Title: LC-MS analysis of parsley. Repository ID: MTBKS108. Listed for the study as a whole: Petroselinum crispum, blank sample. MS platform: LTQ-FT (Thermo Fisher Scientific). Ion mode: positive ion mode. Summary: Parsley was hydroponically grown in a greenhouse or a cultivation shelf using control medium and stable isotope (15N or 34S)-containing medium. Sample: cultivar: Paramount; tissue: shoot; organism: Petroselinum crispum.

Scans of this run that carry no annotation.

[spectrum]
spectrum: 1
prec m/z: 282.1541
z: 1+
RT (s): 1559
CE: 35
# mass/charge  Relative intensity
163.0214  10
180.0863  4
210.9122  5
229.0155  100
246.1497  5
246.9035  24
263.2300  4
264.2858  17
265.2633  6

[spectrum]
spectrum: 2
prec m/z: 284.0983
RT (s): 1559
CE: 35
# mass/charge  Relative intensity
151.9286  100
247.1836  4
265.2517  5
266.1993  11
267.0271  7

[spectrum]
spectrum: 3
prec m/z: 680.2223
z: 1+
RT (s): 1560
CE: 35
# mass/charge  Relative intensity
281.9241  13
298.8895  48
306.9409  65
308.1322  37
324.1419  22
363.9320  22
365.1957  100
366.0619  28
427.0048  17
454.2316  18
455.1736  13
472.8879  23
473.9258  39
519.2667  16
627.8802  13
645.1912  15
663.1768  58
663.8895  61

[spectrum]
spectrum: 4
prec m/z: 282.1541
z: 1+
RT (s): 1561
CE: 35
# mass/charge  Relative intensity
162.8395  11
228.9836  100
246.1132  5
246.8022  24
264.0883  12
264.9695  6

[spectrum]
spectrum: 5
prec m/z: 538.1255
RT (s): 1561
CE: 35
# mass/charge  Relative intensity
231.0877  5
305.9989  10
317.1489  4
334.0280  100
409.0380  71
520.1668  12

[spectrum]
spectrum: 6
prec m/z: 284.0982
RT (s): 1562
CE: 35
# mass/charge  Relative intensity
151.9498  100
240.0786  4
247.1966  5
249.0443  4
265.1191  7
266.0632  11
266.8907  9

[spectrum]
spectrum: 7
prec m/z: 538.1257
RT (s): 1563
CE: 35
# mass/charge  Relative intensity
231.1061  6
305.9448  10
317.1406  5
334.0707  100
409.0574  78
520.1389  13

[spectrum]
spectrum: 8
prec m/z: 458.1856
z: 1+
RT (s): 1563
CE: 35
# mass/charge  Relative intensity
145.0345  8
162.9098  12
302.7849  6
320.1552  19
320.9103  100
326.3601  5
339.0349  85
440.1666  11
441.0528  6

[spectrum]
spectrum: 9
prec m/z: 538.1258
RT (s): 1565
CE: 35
# mass/charge  Relative intensity
231.0265  10
306.0223  14
334.0658  100
409.0429  78
520.1832  12

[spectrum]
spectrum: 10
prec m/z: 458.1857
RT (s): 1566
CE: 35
# mass/charge  Relative intensity
144.9409  5
162.8307  10
303.0919  4
320.3251  26
320.9879  67
326.1903  15
338.1072  10
338.9601  100
439.7412  5

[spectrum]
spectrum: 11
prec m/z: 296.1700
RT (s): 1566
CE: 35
# mass/charge  Relative intensity
133.8515  5
167.1169  7
193.0222  11
210.0689  49
221.1237  11
222.1719  5
237.0710  4
238.2219  4
250.0081  18
251.1314  18
255.0089  13
259.9644  14
265.3138  5
278.0612  100
279.1367  28
279.9376  5
287.2026  38

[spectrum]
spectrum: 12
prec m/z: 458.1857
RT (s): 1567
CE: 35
# mass/charge  Relative intensity
162.8595  14
231.2401  5
312.2523  6
320.1216  20
320.9113  80
326.2110  13
337.8809  11
338.9276  100
378.6557  4
440.2794  21

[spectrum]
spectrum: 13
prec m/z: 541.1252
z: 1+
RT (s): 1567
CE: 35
# mass/charge  Relative intensity
308.0478  10
309.0959  6
336.0048  100
337.0373  58
411.0024  85
412.1276  52
522.1273  6
523.2034  8

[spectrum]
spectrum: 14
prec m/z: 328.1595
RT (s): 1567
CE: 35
# mass/charge  Relative intensity
120.8695  6
130.9599  12
148.9983  100
166.1805  9
269.1465  4
282.2420  5
283.1281  11
292.1452  6
292.8242  15
310.3810  73
311.0087  33

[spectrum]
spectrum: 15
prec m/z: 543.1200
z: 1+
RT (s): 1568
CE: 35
# mass/charge  Relative intensity
232.9946  7
234.1124  4
310.1294  13
311.0572  6
337.9819  100
338.9814  77
413.0840  86
414.0500  69
524.1155  6
525.2274  13

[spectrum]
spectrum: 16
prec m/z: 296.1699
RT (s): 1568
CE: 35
# mass/charge  Relative intensity
120.8363  14
122.1286  7
145.9401  5
193.0626  6
209.9807  42
221.2081  16
237.0045  5
250.2164  17
251.2430  20
254.8478  17
259.9705  8
261.0679  9
268.2534  10
278.1720  100
279.1234  44
286.8279  36
287.6864  13
289.8082  5

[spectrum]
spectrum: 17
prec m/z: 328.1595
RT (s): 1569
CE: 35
# mass/charge  Relative intensity
102.9084  5
120.9599  6
131.0112  7
148.9277  100
166.0902  4
268.9428  7
283.1566  8
292.0094  4
292.9548  11
308.9073  8
309.7615  11
310.3732  72
311.0005  20

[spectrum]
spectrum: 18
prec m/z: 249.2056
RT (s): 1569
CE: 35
# mass/charge  Relative intensity
100.9407  7
114.9348  40
116.9912  19
173.1696  100
174.9855  15
186.0759  10
189.0888  5
193.1298  8
203.0808  18
204.0510  62
205.0289  4
220.9611  6
231.0226  61
240.0375  8

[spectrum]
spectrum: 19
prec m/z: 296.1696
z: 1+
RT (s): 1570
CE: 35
# mass/charge  Relative intensity
140.1015  8
177.0723  8
193.1084  8
207.1371  8
209.9228  40
221.2178  8
222.2706  6
236.1580  8
242.3029  5
250.1822  20
251.0830  26
252.0869  12
254.9298  22
260.1472  8
261.0609  7
278.1586  100
278.9881  33
280.0613  16

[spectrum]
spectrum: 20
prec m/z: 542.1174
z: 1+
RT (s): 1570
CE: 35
# mass/charge  Relative intensity
233.1330  5
309.9563  14
311.0908  10
321.1535  5
337.9681  100
339.1124  81
413.0605  83
414.0939  71
524.4084  8
525.2283  15

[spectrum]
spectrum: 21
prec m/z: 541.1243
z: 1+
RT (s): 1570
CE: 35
# mass/charge  Relative intensity
308.1072  7
308.9998  12
319.1346  4
335.9807  69
337.0009  100
410.9816  45
412.1464  80
523.0743  19

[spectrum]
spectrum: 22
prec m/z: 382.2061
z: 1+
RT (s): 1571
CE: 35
# mass/charge  Relative intensity
132.0536  19
148.9673  32
163.1170  7
167.0932  41
198.2381  7
218.1068  13
219.9874  20
220.9121  11
253.0891  9
277.1157  6
292.9587  49
310.6906  14
321.2668  7
336.9195  13
346.7939  36
351.2013  5
364.1880  100
365.3838  6

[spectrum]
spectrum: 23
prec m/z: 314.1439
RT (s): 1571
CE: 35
# mass/charge  Relative intensity
134.0002  17
134.9696  14
152.1113  34
278.9767  14
295.6830  8
296.7224  100

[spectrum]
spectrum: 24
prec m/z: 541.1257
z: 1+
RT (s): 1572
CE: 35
# mass/charge  Relative intensity
308.1457  7
309.1053  9
319.1746  5
320.1628  5
335.9904  68
336.9921  100
411.0465  45
412.1461  81
523.2098  19

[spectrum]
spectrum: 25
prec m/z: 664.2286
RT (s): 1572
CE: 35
# mass/charge  Relative intensity
210.9283  12
229.2230  23
264.8314  11
306.8818  37
325.1705  12
364.7319  100
403.0284  14
438.6996  75
445.9200  19
455.0817  19
460.3179  24
461.0012  17
497.0998  17
531.4492  17
589.5079  13
592.3644  12
597.7350  16
628.4396  72

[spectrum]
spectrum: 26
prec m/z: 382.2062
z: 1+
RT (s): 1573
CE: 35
# mass/charge  Relative intensity
121.0323  11
131.1250  8
131.9538  18
149.0375  33
168.9940  14
201.9390  9
213.0616  11
214.1916  9
220.1894  26
265.0348  8
272.3369  17
293.0013  48
311.0076  31
327.8487  8
346.2483  26
347.0193  20
364.2383  100
373.0953  14

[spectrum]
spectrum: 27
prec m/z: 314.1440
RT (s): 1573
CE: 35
# mass/charge  Relative intensity
133.9961  20
135.0210  13
152.0162  40
278.9377  13
295.7220  9
296.7527  100

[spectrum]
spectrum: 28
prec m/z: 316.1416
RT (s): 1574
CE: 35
# mass/charge  Relative intensity
136.0754  7
154.1476  12
197.1213  5
227.0889  4
263.0730  41
269.9502  4
273.2684  9
280.3100  10
281.0013  12
298.1658  100
298.9469  63
307.2881  7
309.9564  4

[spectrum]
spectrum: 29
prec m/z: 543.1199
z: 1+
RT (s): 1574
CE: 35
# mass/charge  Relative intensity
232.9652  5
309.9606  10
321.0499  4
338.0145  100
339.0524  39
413.0493  86
414.1030  32
524.2016  11
525.2098  8

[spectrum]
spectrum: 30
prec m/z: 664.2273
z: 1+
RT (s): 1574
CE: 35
# mass/charge  Relative intensity
255.1965  33
264.9998  56
307.0482  65
322.8474  15
329.0951  25
365.2662  100
425.1596  33
438.6700  27
454.6669  17
461.0877  27
484.2071  48
494.9113  26
564.0439  15
566.0824  14
592.6365  22
628.5570  44
645.9706  27
647.4787  27

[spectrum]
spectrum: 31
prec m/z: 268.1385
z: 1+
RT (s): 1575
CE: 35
# mass/charge  Relative intensity
88.9713  27
136.0015  28
142.0798  4
169.9899  7
185.1779  5
197.0170  13
210.9489  4
215.2757  7
222.0244  10
223.0001  8
233.0812  47
249.2186  10
250.1655  47
250.8202  100
251.9534  6

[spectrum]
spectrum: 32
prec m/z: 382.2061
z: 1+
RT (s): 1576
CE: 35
# mass/charge  Relative intensity
131.9745  16
149.0404  52
167.0081  88
168.8330  24
181.2353  10
184.1835  8
202.2508  8
214.0423  8
220.1292  19
253.2840  11
285.9983  10
292.9295  46
328.0342  8
329.1337  31
336.0352  19
346.3197  19
364.2216  100
365.0717  34

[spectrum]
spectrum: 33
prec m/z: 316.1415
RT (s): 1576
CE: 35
# mass/charge  Relative intensity
152.1221  4
154.0144  18
197.1581  10
250.9551  7
258.7950  5
263.0234  38
270.1511  5
273.2569  7
274.1593  4
279.8860  7
280.8576  21
297.9902  100
298.8086  86
306.7092  5

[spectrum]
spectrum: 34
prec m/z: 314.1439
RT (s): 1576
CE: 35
# mass/charge  Relative intensity
134.0117  15
135.0090  17
152.0786  34
182.0507  4
278.9243  8
295.8958  20
296.7574  100

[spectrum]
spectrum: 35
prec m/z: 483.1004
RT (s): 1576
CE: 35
# mass/charge  Relative intensity
354.0329  100
465.1451  8

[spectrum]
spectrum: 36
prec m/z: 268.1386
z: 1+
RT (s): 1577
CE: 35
# mass/charge  Relative intensity
89.0086  29
136.0408  21
196.9715  14
215.1677  4
222.0698  11
223.0126  6
232.2562  22
232.8670  94
240.1046  5
250.1851  60
250.8527  100
258.9772  10

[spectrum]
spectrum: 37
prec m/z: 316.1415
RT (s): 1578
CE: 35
# mass/charge  Relative intensity
154.0787  8
227.1112  5
263.0528  40
270.0840  8
273.2305  4
279.8570  18
280.8867  22
297.9526  73
298.7874  100
307.0781  7

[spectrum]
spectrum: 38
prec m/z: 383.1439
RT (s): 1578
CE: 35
# mass/charge  Relative intensity
203.0669  9
217.1652  7
221.0355  11
227.0383  5
245.0522  7
263.0936  60
329.1736  4
347.1326  12
348.2465  6
365.1711  100

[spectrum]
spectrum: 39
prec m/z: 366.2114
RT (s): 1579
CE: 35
# mass/charge  Relative intensity
157.9331  9
203.8867  100
221.9641  10
237.1626  7
245.9463  9
249.9718  8
252.0262  6
283.9604  6
290.7303  14
307.0611  8
308.2052  6
319.6661  7
320.9774  7
324.9078  13
327.1764  5
330.2124  14
348.1521  57
348.9996  17

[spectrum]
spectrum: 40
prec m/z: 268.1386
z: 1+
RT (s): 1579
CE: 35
# mass/charge  Relative intensity
88.9984  23
136.0231  34
196.8811  12
222.1152  8
223.0503  7
227.0924  5
232.7404  76
250.1676  52
250.9184  100

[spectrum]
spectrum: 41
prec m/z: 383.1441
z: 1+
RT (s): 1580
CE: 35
# mass/charge  Relative intensity
203.1479  9
217.1130  6
221.0625  11
227.1207  4
245.1270  9
263.0597  66
347.1437  14
348.1716  7
365.1494  100

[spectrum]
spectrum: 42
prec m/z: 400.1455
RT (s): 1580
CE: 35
# mass/charge  Relative intensity
135.9862  100
268.0740  67

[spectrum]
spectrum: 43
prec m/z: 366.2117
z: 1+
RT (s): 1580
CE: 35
# mass/charge  Relative intensity
133.1562  4
204.0911  100
207.1281  5
221.8689  9
236.0793  15
243.9993  5
259.7946  4
261.2077  4
264.1328  7
275.8939  5
300.2335  8
306.1578  7
307.0491  8
319.9805  6
329.8857  9
348.1380  26
356.8395  5

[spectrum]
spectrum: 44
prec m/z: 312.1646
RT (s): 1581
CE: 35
# mass/charge  Relative intensity
115.0007  35
266.0296  6
267.0344  7
276.8973  25
294.0131  100
294.9582  11
302.7870  35

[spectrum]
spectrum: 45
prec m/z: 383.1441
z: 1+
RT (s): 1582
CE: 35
# mass/charge  Relative intensity
203.0275  11
217.1315  6
221.1349  11
227.1398  5
245.1359  9
263.0877  64
329.1099  5
347.1702  13
348.1812  5
365.1500  100

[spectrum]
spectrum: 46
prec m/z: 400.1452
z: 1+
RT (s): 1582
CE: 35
# mass/charge  Relative intensity
136.0633  100
268.0786  66

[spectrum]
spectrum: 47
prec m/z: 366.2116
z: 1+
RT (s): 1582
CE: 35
# mass/charge  Relative intensity
133.1118  12
202.8154  5
203.9429  100
236.2518  6
264.1953  4
300.0403  4
320.0916  8
321.2706  6
324.3432  4
329.9151  17
336.2557  6
348.2188  36
357.1809  25

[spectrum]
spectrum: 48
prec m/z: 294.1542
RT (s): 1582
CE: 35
# mass/charge  Relative intensity
114.0596  14
132.0807  100
220.1465  4
249.0767  66
276.1183  21
277.2397  17

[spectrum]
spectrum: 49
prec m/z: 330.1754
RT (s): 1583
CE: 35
# mass/charge  Relative intensity
151.0908  22
166.1078  6
168.0812  13
178.0040  4
233.0199  12
240.9815  5
284.1998  6
294.9775  7
312.1337  39
312.9400  100

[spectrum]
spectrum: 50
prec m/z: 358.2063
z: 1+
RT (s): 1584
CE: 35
# mass/charge  Relative intensity
151.0081  100
312.8680  14

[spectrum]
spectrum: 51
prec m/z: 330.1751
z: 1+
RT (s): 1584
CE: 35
# mass/charge  Relative intensity
151.1255  17
168.0085  6
294.9172  4
312.7755  100

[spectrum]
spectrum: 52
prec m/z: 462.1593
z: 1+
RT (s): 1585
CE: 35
# mass/charge  Relative intensity
193.0152  9
207.1376  7
425.7181  5
426.4647  5
444.0900  100

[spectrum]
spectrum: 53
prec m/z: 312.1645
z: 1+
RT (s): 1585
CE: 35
# mass/charge  Relative intensity
115.0553  18
150.0835  8
183.0283  5
239.2958  4
271.1495  6
275.9059  4
276.8504  23
278.8503  4
288.9638  6
294.0233  100
295.1405  9
302.8500  38

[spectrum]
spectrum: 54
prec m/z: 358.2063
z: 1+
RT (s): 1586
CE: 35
# mass/charge  Relative intensity
151.0005  100
313.0415  14

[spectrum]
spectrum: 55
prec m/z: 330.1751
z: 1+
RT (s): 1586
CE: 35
# mass/charge  Relative intensity
151.0874  23
233.1907  5
312.1223  20
312.9698  100

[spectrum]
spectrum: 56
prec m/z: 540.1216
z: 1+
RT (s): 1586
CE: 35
# mass/charge  Relative intensity
307.9628  10
319.0379  5
336.0112  100
411.0411  79
522.2090  11

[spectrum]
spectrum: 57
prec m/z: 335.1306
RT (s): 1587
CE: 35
# mass/charge  Relative intensity
172.1341  5
172.9961  100
317.1701  5

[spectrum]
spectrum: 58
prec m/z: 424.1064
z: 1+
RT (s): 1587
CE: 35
# mass/charge  Relative intensity
172.9420  32
261.9992  100
406.0315  10

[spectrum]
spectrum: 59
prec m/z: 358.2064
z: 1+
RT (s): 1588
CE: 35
# mass/charge  Relative intensity
150.9472  100
312.9878  16

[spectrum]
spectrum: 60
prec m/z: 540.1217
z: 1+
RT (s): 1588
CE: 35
# mass/charge  Relative intensity
308.0709  10
319.0861  4
335.9915  100
410.9751  69
522.0911  11

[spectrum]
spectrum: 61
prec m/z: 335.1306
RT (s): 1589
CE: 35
# mass/charge  Relative intensity
173.0986  100

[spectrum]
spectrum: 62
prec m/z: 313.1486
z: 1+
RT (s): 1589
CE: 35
# mass/charge  Relative intensity
150.9453  100
152.9496  4
180.1385  5
182.9990  8
224.0218  5
239.2465  5
271.2165  9
277.1576  4
277.8442  6
285.2740  5
295.0509  58
296.0630  11
303.9150  9

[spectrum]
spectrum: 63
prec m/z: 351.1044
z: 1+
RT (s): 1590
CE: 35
# mass/charge  Relative intensity
168.0113  11
175.0749  18
176.0495  31
188.1785  24
205.1823  12
206.9935  16
209.0218  29
219.0662  100
231.8206  15
253.1386  49
261.9457  11
264.1504  11
304.0491  23
305.0765  75
307.1558  70
315.1884  14
323.2651  23
333.2902  21

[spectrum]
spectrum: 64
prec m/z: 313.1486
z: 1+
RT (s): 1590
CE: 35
# mass/charge  Relative intensity
151.0563  100
225.1983  6
229.0182  4
257.1697  6
263.1236  6
267.0009  8
277.2799  4
281.2258  5
282.9122  6
285.0980  5
286.0334  5
295.1511  49
296.1340  14
304.1065  7

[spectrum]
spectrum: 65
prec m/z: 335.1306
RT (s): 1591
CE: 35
# mass/charge  Relative intensity
172.1667  5
173.0482  100
317.1615  4

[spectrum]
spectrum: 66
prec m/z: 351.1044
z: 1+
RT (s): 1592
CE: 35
# mass/charge  Relative intensity
107.1295  26
127.0102  20
175.1514  100
179.9844  40
187.0821  22
188.1318  33
189.1260  58
209.1072  54
218.9137  43
252.9452  60
260.0908  44
283.2557  28
285.1541  45
286.1858  31
304.8090  94
307.1719  62
322.3442  25
332.8332  98

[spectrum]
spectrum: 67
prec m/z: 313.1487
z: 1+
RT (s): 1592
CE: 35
# mass/charge  Relative intensity
149.9611  7
151.0533  100
235.1168  5
239.2736  6
242.1585  4
267.0973  8
272.0486  8
276.8964  14
281.1974  6
282.2126  5
295.1168  70
296.1111  18
298.2108  10
303.2230  12
303.9073  6

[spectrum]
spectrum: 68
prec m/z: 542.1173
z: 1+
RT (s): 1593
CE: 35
# mass/charge  Relative intensity
232.9836  6
310.0545  12
321.0807  5
336.0967  5
337.3289  13
338.0379  100
413.0695  88
524.2510  10

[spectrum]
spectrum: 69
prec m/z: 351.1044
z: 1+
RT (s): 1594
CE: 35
# mass/charge  Relative intensity
101.0974  32
166.0522  39
167.9545  28
170.8757  26
177.1484  59
186.1415  20
219.2000  92
245.0512  25
253.0998  67
255.1941  34
257.3252  56
272.8570  47
291.1079  27
292.0141  83
305.1553  100
307.1175  79
308.0628  24
333.2379  58

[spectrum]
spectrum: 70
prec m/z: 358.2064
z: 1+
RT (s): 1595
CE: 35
# mass/charge  Relative intensity
151.0345  100
152.0420  71
312.8031  7
313.9733  26
340.3258  8
341.1270  8

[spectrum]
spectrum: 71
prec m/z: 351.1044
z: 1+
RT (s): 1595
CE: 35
# mass/charge  Relative intensity
144.1174  11
190.0724  100
316.2975  4
334.1381  14

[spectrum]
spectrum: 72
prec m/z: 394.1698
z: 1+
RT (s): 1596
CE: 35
# mass/charge  Relative intensity
136.9933  8
147.0173  6
151.1459  4
179.0228  45
196.9150  100
214.0387  6
214.8964  12
232.2046  14
246.9909  7
310.9918  10
312.2051  7
322.9943  7
340.8996  5
349.1364  8
358.0553  12
358.7883  30
373.7656  4
376.1704  17

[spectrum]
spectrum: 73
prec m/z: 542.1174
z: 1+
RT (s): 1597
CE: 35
# mass/charge  Relative intensity
233.0659  6
310.0762  12
321.1481  5
336.0145  6
337.9883  100
412.2706  10
413.1448  70
524.2082  11

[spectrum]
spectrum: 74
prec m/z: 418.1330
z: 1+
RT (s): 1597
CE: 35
# mass/charge  Relative intensity
133.9214  4
152.0581  13
170.0509  20
332.1897  26
338.1654  7
356.2045  37
374.2467  100
400.1689  53
